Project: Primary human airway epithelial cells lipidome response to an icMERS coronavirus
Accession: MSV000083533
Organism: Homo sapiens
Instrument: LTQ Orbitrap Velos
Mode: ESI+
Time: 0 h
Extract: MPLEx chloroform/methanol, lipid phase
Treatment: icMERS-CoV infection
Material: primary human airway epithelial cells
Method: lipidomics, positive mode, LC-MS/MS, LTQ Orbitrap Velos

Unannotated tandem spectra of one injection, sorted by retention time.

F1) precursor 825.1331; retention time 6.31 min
149.0230	44
193.0491	233
237.0753	78
359.0747	21
385.0911	999
415.0327	40
429.1170	163
781.1049	43
825.1315	32

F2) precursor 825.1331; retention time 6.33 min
230.9691	31
237.0717	30
379.2466	30
441.1727	86
467.1813	34
617.3794	86
661.2798	177
725.5459	30
765.6357	48
781.2441	999
782.2710	125
806.6333	36
807.4138	411
808.3682	35

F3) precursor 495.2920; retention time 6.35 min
144.1783	105
393.3609	136
407.3505	110
408.2459	385
419.0515	151
435.2372	524
437.2832	592
449.5280	102
451.2575	127
459.3216	113
463.3841	127
477.2395	999
478.2722	126
486.7503	122

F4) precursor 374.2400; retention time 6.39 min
169.0883	91
290.2734	119
291.1833	999
292.0781	101
297.2704	99
300.1861	116
314.2213	73
318.2639	167
329.2326	58
339.1654	243
342.0859	70
355.3412	200
356.2527	801
357.1900	892

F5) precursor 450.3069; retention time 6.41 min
97.0644	63
113.0596	71
165.1620	60
195.1638	79
260.8712	72
289.2019	214
290.2057	268
292.2013	999
307.2121	311
308.2155	688
349.9301	70
374.2636	320
391.2688	273
392.2735	936

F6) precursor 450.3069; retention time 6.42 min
292.3095	28
363.3474	40
374.3514	29
391.3152	240
392.2944	999
393.0634	46
431.6564	22
432.3816	158
433.2937	53

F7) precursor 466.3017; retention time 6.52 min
292.1513	90
293.2925	83
365.3425	158
379.2838	95
381.0643	105
392.3025	347
393.3497	355
406.2243	185
408.2911	899
419.2871	994
430.2106	122
431.1970	176
448.2762	999
449.2520	923

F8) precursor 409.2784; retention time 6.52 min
113.0593	77
123.0797	48
140.1431	84
260.1513	332
261.1548	603
291.1935	80
292.1998	452
293.2046	543
333.2354	268
335.1828	55
349.2014	51
361.2332	216
362.2382	999
373.2317	78

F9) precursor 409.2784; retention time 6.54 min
292.2029	143
293.2027	224
332.2665	32
333.2432	72
361.2204	36
391.4351	72
392.2992	999

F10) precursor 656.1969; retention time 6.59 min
397.3057	95
424.4007	73
484.2585	76
495.5430	82
521.5139	86
556.3160	69
571.3354	70
596.4415	78
598.6089	62
603.5333	120
620.3446	61
621.3187	999
638.5235	337
639.2837	640

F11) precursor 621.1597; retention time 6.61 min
149.0052	28
193.0701	166
533.2368	25
577.2236	999
578.2410	31

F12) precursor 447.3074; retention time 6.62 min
289.1610	38
327.2811	41
333.2776	244
345.3705	43
348.3703	43
373.3492	46
387.2540	69
388.4298	42
389.3158	999
389.9952	53
411.2800	48
429.2683	304
430.3070	75
431.1355	353

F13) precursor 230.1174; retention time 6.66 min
155.0985	32
174.1719	48
175.1993	32
184.2039	49
185.1158	25
188.2425	35
195.2249	199
198.1585	58
201.2421	36
202.1555	60
212.2047	999
213.1635	856

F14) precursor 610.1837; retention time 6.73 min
149.0446	446
167.0551	163
221.0839	491
225.0425	62
239.0945	364
266.9984	92
281.0505	249
285.0091	999
299.0611	480
344.9758	157
355.0694	983
400.9840	222
415.0361	80
418.9946	167

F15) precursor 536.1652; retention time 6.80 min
147.0654	24
149.0447	484
167.0552	155
221.0842	90
223.0631	97
225.0426	37
239.0944	64
281.0506	520
299.0612	999
326.9651	37
341.0174	68
344.9759	209
359.0280	161
415.0358	416

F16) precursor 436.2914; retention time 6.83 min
99.0564	66
292.2234	114
322.9153	46
325.0101	46
373.2976	207
376.2123	70
377.2015	79
378.3586	266
390.4744	54
391.2163	151
400.2672	59
401.2164	96
418.2339	999
419.2490	329

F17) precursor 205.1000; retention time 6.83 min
135.0804	16
147.0803	7
149.0595	19
149.0961	7
159.0804	16
163.1119	10
176.0785	8
177.0546	10
177.0912	28
177.1274	18
187.1116	16
187.1490	7
203.0854	9
205.1010	999

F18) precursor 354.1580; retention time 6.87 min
103.0607	131
266.1039	103
271.1111	146
292.3311	92
294.1189	177
295.1953	166
296.2390	92
298.0581	109
310.1166	96
318.1289	194
319.1756	121
335.2884	100
336.2192	999
337.2068	336

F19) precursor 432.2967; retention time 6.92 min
320.8843	166
322.0115	46
323.0036	112
330.2744	50
343.1261	52
344.0328	44
369.2673	44
374.1623	43
381.3443	76
387.3228	52
397.2550	109
414.2606	357
415.2454	999
432.2946	90

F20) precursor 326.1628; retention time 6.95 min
183.1765	96
219.0639	926
237.1288	82
243.0217	599
252.0935	185
265.2030	85
266.1249	85
268.1490	71
280.1778	82
281.1807	180
282.1346	96
298.2583	222
308.1804	999
309.1481	536

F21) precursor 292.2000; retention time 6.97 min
131.0681	82
179.1414	58
208.1575	78
209.1495	481
215.1415	109
232.1866	91
234.2754	93
236.2309	61
246.1480	191
247.1906	60
256.1336	124
264.2608	89
274.1661	999
275.1531	453

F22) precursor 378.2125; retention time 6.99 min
97.0662	98
99.0729	82
102.0744	745
112.9418	101
210.1234	101
211.2406	77
239.1349	100
248.1602	128
292.1660	737
304.1413	181
320.2530	91
343.2069	80
360.2116	999
361.2197	321

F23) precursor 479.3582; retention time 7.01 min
95.1257	25
102.1279	43
113.0613	30
118.8612	29
123.0196	24
150.0717	29
189.8564	24
233.0260	32
263.7754	25
292.2014	999
326.1581	28
333.2698	27
380.2394	24
392.2523	124

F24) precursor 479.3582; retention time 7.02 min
292.2071	135
365.3469	32
392.2870	999
393.1107	39
403.3727	82
419.2803	71
421.2902	144
433.2521	32
435.3189	32
443.2728	42
444.3377	49
460.5484	33
461.3313	255
462.3011	296

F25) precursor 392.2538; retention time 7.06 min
292.1910	364
293.1733	999
293.7993	83
306.2358	29
333.2015	445
337.0532	160
348.2857	190
357.2126	25
375.2613	172
376.2650	232

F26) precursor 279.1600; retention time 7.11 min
137.1408	42
149.0474	171
157.1445	135
161.1350	55
165.1659	42
201.0659	57
205.0552	470
219.1978	57
221.1445	157
223.2571	41
233.1859	144
243.1893	194
251.1437	44
261.1854	999

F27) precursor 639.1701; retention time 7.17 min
267.0959	120
351.1311	149
509.3535	138
525.3661	121
529.3372	160
563.4689	216
565.4777	126
577.2889	215
579.3512	258
581.4277	368
595.2496	157
604.4120	124
621.3940	999
622.3619	220

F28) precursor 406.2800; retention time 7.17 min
205.1010	24
206.1042	25
220.1077	100
304.1652	999
322.1755	588
328.1620	38
346.1866	32
361.2283	27
388.2278	40

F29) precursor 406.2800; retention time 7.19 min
304.1717	999
305.0307	53
322.2173	35
327.2286	31
328.1795	102
346.0670	62
370.2385	40
388.2408	191
389.1806	67

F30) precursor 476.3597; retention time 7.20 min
113.0779	32
333.2414	69
346.2297	48
389.2420	186
403.4908	33
408.3239	49
418.2798	52
420.3589	42
425.2372	39
430.2859	38
431.4073	50
441.2883	238
458.3072	211
459.2773	999

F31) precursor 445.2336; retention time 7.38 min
253.2666	26
269.2684	22
295.2302	84
341.1497	60
357.3277	28
371.3531	42
377.3672	70
385.4075	83
387.3232	41
427.2189	222
428.2672	133
429.1044	999
430.1076	41
437.0142	33

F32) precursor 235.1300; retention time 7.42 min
95.0491	37
105.0335	70
107.0492	25
113.0597	999
135.0803	76
149.0595	53
161.0959	30
165.0911	35
175.1116	93
177.0910	28
189.1271	87
207.0803	24
217.1223	87
217.1588	25

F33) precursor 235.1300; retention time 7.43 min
113.0553	999
135.0574	118
175.1142	44
177.1010	22
179.1324	23
189.1479	64
207.1202	46
217.1506	286

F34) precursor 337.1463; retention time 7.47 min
91.0543	999
105.0334	124
231.0801	551
259.0751	288
279.0932	375
291.1168	29
309.1269	61
319.1122	20

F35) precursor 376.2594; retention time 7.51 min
135.1474	23
173.1021	76
191.1814	162
209.1602	999
293.2181	105
302.2192	51
313.2066	28
316.3481	24
320.2674	58
341.2458	137
358.2932	223
359.2487	270

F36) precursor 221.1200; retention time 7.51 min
99.0440	81
121.0646	91
135.0802	110
149.0594	999
149.0959	133
151.0751	143
163.1115	107
165.0909	95
175.1115	105
179.1064	77
193.0860	399
203.1065	162
203.1429	73
221.1174	967

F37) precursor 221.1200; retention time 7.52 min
99.0391	169
135.0498	58
143.1063	65
147.0674	51
149.0541	679
151.0335	71
161.0976	99
163.0648	123
165.0699	98
175.1330	89
177.1328	68
179.1123	120
193.0909	217
203.0891	999

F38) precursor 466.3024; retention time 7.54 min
336.2599	68
378.3438	82
379.3756	120
381.3301	95
389.3714	75
390.3974	90
406.2460	172
408.3900	620
421.2568	70
423.1105	66
430.4226	135
431.4425	116
448.3380	999
449.2258	646

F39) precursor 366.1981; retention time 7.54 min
106.9001	47
132.0953	41
153.0250	39
164.1090	47
165.9778	36
202.0396	41
279.0929	999
282.1443	322
336.0452	52
348.2198	106

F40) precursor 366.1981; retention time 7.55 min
88.0926	149
279.0228	999
279.9409	40
282.0997	79
306.1629	31
320.1821	23
331.2741	28
348.2181	269
349.1618	103

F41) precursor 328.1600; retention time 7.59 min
188.1474	69
206.0761	65
245.0169	415
251.9846	109
254.1798	147
268.1883	222
270.2527	121
282.2876	84
283.2050	112
284.1846	82
286.2189	66
293.2260	162
310.1880	832
311.2031	999

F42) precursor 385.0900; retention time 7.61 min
249.1142	527
253.1479	89
255.1581	153
265.1326	159
297.2262	113
311.3061	94
325.2507	271
326.1988	429
327.1968	100
341.1620	88
349.2556	153
366.2718	130
367.2963	999
368.3037	525

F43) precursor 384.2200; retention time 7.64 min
283.2007	245
296.1860	79
309.2631	53
310.1575	50
321.3523	84
324.2919	117
325.3500	54
338.7057	52
341.1604	77
348.3886	82
349.2395	284
350.2727	44
366.3191	999
367.3088	664

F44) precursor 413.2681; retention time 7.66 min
88.0835	702
227.0906	277
228.1198	196
255.0992	204
269.1242	206
295.1725	95
326.1458	156
339.2011	120
353.1247	329
355.1935	105
367.2542	150
377.1708	133
395.1791	999
396.1502	685

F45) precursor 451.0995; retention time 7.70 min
363.3069	176
366.1840	361
367.3100	179
374.3091	182
375.2675	148
387.2097	545
388.3123	341
391.2112	241
392.3676	189
393.2926	214
395.1374	990
432.4855	362
433.2742	999
434.3798	442

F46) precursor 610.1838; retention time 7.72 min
149.0446	416
167.0551	175
221.0840	476
225.0424	82
239.0946	340
266.9985	105
281.0507	247
285.0091	937
299.0611	479
344.9760	173
355.0695	999
400.9841	215
415.0357	94
418.9944	179

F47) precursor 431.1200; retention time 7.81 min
193.0494	30
194.0523	20
195.0545	10
274.0970	5
343.0705	11
360.0787	8
361.0817	19
385.0921	10
386.0944	53
387.0969	144
404.1048	12
405.1078	14
431.1234	999

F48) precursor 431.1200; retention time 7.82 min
281.2795	70
311.2968	109
319.0823	140
320.9972	337
341.1137	60
342.1683	128
343.0750	279
371.2706	153
373.3408	97
385.2259	120
386.1608	817
387.1623	999
413.1870	418
414.3590	71

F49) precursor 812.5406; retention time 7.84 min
207.9021	780
454.2855	37
528.4523	27
530.3157	54
605.5863	827
606.5862	21
627.5873	616
628.3417	29
645.6436	56
714.0580	50
714.7188	308
725.5251	999
777.4152	31
794.6240	33

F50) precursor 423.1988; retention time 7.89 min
277.1260	139
297.0665	68
303.3152	76
307.2493	66
323.2195	68
335.2552	153
349.2539	67
363.1956	195
364.2921	125
365.2189	133
377.3194	97
378.2049	83
405.1298	999
406.2880	438

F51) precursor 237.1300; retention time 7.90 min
105.0536	216
109.1137	70
113.0432	111
114.0711	46
117.0999	196
151.0980	30
175.1460	36
177.2268	153
179.1176	56
181.2215	35
201.1684	56
209.0011	44
219.1587	999
219.8148	81

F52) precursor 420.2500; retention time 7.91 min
101.0595	80
111.0440	244
112.0474	105
129.0543	343
130.0579	163
131.0582	80
183.1011	184
184.1046	146
201.1118	848
202.1152	751
203.1169	651
330.1627	88
331.1645	263
403.2223	999

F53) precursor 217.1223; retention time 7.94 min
149.0908	230
155.0838	131
157.0261	417
157.9932	327
159.1289	135
161.1421	162
171.1535	113
173.1441	242
175.0555	186
175.9041	93
185.1544	151
189.0470	431
199.0949	999
200.1348	92

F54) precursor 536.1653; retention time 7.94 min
149.0446	461
167.0551	161
221.0839	90
223.0630	94
225.0424	32
239.0947	57
281.0506	503
299.0612	999
326.9651	35
341.0169	67
344.9758	194
359.0279	149
415.0358	411
503.1066	32

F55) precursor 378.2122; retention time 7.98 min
96.9913	283
99.0287	354
101.0695	193
111.0692	153
112.9563	245
115.0676	285
123.0668	170
141.0230	166
142.0333	121
248.0789	196
294.1793	133
332.3419	326
360.2681	999
361.0824	341

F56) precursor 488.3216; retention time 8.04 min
327.2758	824
386.1595	209
387.2230	150
388.3436	152
401.0709	403
411.2108	286
414.2463	137
425.2677	143
428.2652	163
430.2960	253
443.3014	130
453.3400	448
470.3280	733
471.2599	999

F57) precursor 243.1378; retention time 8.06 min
83.0805	36
105.0521	999
123.0645	36
165.0999	226
183.1648	146
185.1653	36
187.1090	34
197.1956	28
199.1502	40
201.2177	74
207.2454	70
215.1342	150
225.1644	460
226.0972	86

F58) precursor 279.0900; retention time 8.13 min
149.0165	214
151.0591	49
157.1028	92
159.0678	67
205.0260	853
219.1258	132
221.1216	180
223.1959	67
233.2003	133
237.1939	80
243.1886	205
260.2258	78
261.1704	999
262.1161	64

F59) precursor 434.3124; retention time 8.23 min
346.1701	22
371.1018	21
374.1591	82
376.2841	999
377.0856	39
378.2739	35
389.3173	231
398.3114	23
399.2596	68
404.3928	25
406.3427	38
412.2813	30
416.2496	166
417.0494	72

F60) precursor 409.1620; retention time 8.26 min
292.2600	111
305.1555	92
306.2409	173
307.3300	162
308.3167	156
335.2688	175
349.2506	194
351.2330	126
373.3222	131
377.3185	463
378.3358	130
390.3158	289
391.2727	999
392.1700	257

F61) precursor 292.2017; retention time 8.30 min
204.1175	68
209.0740	810
209.9359	71
214.2227	61
218.0712	94
219.2530	79
222.1595	76
232.0911	102
233.0474	75
234.1373	73
249.9330	61
273.2495	55
274.1659	999
275.1662	368

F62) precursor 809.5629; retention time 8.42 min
416.3883	334
434.1505	999
447.2668	239
540.3702	175
593.3306	202
633.6306	288
712.6421	299
749.7910	200
765.3228	201
772.6510	189
773.6327	405
774.6680	217
791.6141	791
792.6639	505

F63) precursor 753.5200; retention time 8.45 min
106.8990	61
119.9138	44
222.7938	44
226.1952	48
241.7951	44
260.1335	57
302.1835	69
376.2596	589
377.2621	999
378.2655	592
405.9749	45
490.5024	52
510.2717	46
544.4470	41

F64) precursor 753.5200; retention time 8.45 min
376.3136	536
377.3154	999
378.3067	607

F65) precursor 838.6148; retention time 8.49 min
95.0853	40
106.8979	56
119.9057	42
120.9658	187
168.9477	38
207.9976	999
300.7256	42
349.9821	38
376.2536	73
569.9590	41
578.7239	37
618.1868	41
631.5646	224
653.5566	97

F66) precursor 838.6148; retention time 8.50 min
207.9635	556
358.1191	53
530.3843	91
631.6190	478
653.0156	96
653.6376	999
654.4402	53
740.6571	411
751.5629	973
777.5732	58
778.9100	66
780.7202	53
820.5715	185
821.6162	110

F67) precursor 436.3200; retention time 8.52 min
376.2964	162
377.3405	999
378.3174	101
418.3169	45
419.2692	107

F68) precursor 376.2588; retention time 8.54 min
209.1944	83
210.2087	21
293.2124	999
294.0563	50
302.1885	386
358.3314	686
359.4350	43

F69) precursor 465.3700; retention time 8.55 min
229.0419	31
376.3457	375
377.3223	605
378.3102	999
379.2351	72
405.2350	116
407.3489	36
409.4356	27
429.4715	23
430.2837	22
435.3341	29
446.5273	29
447.2622	156
448.3029	37

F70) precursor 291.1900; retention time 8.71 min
149.0447	235
163.0656	104
169.1832	114
189.0143	96
209.1024	556
218.1344	116
231.1296	197
233.1747	152
245.1661	230
249.1603	102
255.2172	146
263.1803	156
273.1699	999
274.1643	531

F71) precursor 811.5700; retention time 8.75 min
208.1107	723
208.9984	339
235.0634	287
603.4459	398
604.6411	794
626.6895	620
713.7500	692
714.6139	465
723.5771	197
724.7207	999
775.7703	288
777.2537	232
793.3947	454
794.3867	552

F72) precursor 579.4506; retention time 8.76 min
143.0442	41
144.0911	999
203.1614	159
204.1318	689
519.3901	533
520.1812	21
521.3452	30
561.3101	85
562.3727	35
570.9894	22

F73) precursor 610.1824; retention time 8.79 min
149.0446	170
167.0553	48
221.0840	246
225.0420	33
239.0945	168
281.0508	119
285.0091	275
299.0612	237
344.9758	41
355.0694	999
400.9836	101
415.0354	94
418.9947	83
489.0546	30

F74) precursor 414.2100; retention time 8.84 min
295.0352	86
312.1531	98
339.2187	98
354.2094	317
355.3239	111
356.2914	139
358.2343	134
366.2217	87
377.9635	176
379.2150	299
395.4692	174
396.2695	660
397.2032	999
404.8220	106

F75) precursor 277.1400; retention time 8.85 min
149.0340	999
177.1352	73
203.0601	930
205.0256	401
217.1516	67
220.1887	50
221.1541	196
231.1674	179
233.2884	45
235.2301	97
241.1750	123
249.2091	542
259.1624	740
259.9802	53

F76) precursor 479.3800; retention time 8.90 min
102.0977	999
103.0898	500
104.1221	100
375.4021	30
376.3365	146
377.2794	153
378.3712	102
391.2187	34
419.1945	92
421.3063	87
443.3608	51
460.4576	48
461.3359	185
462.2839	56

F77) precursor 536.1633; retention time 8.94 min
149.0446	515
167.0551	165
221.0839	92
223.0631	88
225.0426	45
239.0946	67
281.0506	523
299.0612	999
326.9654	45
341.0167	67
344.9757	240
355.0689	26
359.0279	148
415.0357	372

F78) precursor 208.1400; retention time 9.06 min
100.0543	46
123.0800	208
129.0255	102
130.0549	370
130.8441	131
152.0914	194
189.2197	95
190.1584	999

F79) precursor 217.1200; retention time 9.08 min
135.0537	74
147.1571	156
149.0383	397
155.0149	266
156.9106	402
157.9847	462
161.0194	133
171.1351	139
173.1395	203
175.1238	553
176.0710	90
189.0374	986
199.1649	999
200.0480	72

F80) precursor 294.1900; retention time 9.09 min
178.0880	20
209.0970	566
210.0786	999
211.1356	122
211.7625	25
219.1962	37
258.2468	60
262.2188	22
275.3030	162
276.2328	335
277.2075	108

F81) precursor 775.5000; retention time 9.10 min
382.2065	29
398.2408	536
399.2439	999
400.2465	544

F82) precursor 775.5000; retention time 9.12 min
398.2469	601
399.2619	999
400.2426	590

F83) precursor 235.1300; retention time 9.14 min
105.0809	42
113.0664	37
135.0906	30
149.0965	37
151.1470	23
163.1374	25
179.1216	222
189.1545	82
193.1494	206
193.8138	20
217.1393	999
217.7571	89

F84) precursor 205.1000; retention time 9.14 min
107.0491	5
135.0803	12
149.0595	19
149.0954	6
159.0803	34
163.1113	5
177.0908	38
177.1271	20
187.1114	33
203.0851	14
205.1010	999

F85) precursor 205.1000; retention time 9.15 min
97.0828	26
109.1312	33
135.0471	205
144.1283	35
145.0803	205
147.0564	70
149.0790	339
161.2088	73
163.0958	145
177.2091	223
187.1001	999
194.0914	28
199.0846	66
203.0876	25

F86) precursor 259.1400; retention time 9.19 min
137.0474	53
149.0721	74
185.0608	171
201.1297	73
203.0911	611
213.1451	62
215.1733	125
217.0824	999
223.2021	85
226.1734	53
231.1712	107
240.1721	89
241.1650	527
242.1368	225

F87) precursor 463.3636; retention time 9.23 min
94.1203	50
96.0647	47
109.0221	48
136.1079	46
146.1429	55
359.2072	57
376.2584	999
394.4394	53
455.7148	48
463.3602	141

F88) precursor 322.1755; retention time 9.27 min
219.1519	136
227.2393	114
237.2945	87
238.0939	165
243.1840	95
244.3059	98
245.2470	92
248.2049	277
263.3248	134
276.2172	196
280.3140	147
291.1163	78
304.2910	999
305.3147	348

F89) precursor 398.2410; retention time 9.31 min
266.2613	35
268.0861	34
335.0429	45
337.7008	33
338.3232	42
339.2655	90
340.2971	34
352.2885	45
356.2509	38
362.2468	46
363.3055	32
380.2014	999
381.2201	439
389.9844	48

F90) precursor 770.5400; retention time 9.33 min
489.3250	214
563.7507	190
620.4373	236
629.7896	186
701.7178	212
712.5197	434
717.5020	247
727.2666	312
733.2219	202
734.9590	201
735.8713	403
749.5493	261
752.4648	552
753.4755	999

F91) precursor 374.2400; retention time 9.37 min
169.1362	71
252.2449	60
290.1986	85
297.2360	46
311.1973	72
314.2912	99
315.2081	47
318.2526	105
328.2339	69
329.1446	65
339.2248	196
346.3616	61
356.2019	891
357.1635	999
